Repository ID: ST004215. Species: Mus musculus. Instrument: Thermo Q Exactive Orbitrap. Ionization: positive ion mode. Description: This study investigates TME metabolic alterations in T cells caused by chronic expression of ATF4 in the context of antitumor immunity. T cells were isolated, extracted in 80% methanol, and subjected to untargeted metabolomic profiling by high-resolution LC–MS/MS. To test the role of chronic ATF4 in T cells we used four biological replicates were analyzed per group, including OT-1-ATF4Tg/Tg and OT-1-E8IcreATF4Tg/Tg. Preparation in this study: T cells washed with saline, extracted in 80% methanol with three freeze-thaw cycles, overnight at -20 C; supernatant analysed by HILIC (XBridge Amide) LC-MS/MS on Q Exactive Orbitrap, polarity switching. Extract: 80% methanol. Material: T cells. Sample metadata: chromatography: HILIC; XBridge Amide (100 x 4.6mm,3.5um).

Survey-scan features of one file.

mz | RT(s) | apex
163.086 | 574 | 1.8e4
228.142 | 574 | 1.7e4
212.164 | 574 | 1.7e4
118.082 | 576 | 7.5e4
278.984 | 576 | 4.2e4
259.237 | 576 | 3.5e4
349.117 | 578 | 1.9e5
214.191 | 578 | 9.5e4
132.060 | 578 | 6.3e4
263.087 | 578 | 3.5e4
92.016 | 579 | 1.1e5
90.057 | 579 | 5.5e4
185.938 | 579 | 3.5e4
123.100 | 579 | 2.5e4
168.093 | 579 | 2.2e4
169.964 | 581 | 1.0e5
153.991 | 581 | 9.6e4
300.966 | 581 | 5.8e4
263.010 | 581 | 5.6e4
134.019 | 581 | 5.5e4
146.171 | 581 | 5.3e4
118.122 | 581 | 4.0e4
284.992 | 581 | 3.9e4
217.118 | 581 | 3.9e4
175.119 | 581 | 3.4e4
192.003 | 581 | 2.9e4
111.026 | 581 | 2.7e4
165.966 | 581 | 2.1e4
222.123 | 581 | 1.9e4
259.128 | 581 | 1.8e4
132.070 | 583 | 8.1e4
154.058 | 583 | 7.1e4
132.126 | 583 | 4.3e4
132.137 | 583 | 3.2e4
204.226 | 583 | 3.1e4
91.052 | 583 | 3.0e4
176.029 | 583 | 3.0e4
285.049 | 583 | 2.5e4
215.223 | 583 | 2.4e4
308.217 | 583 | 2.4e4
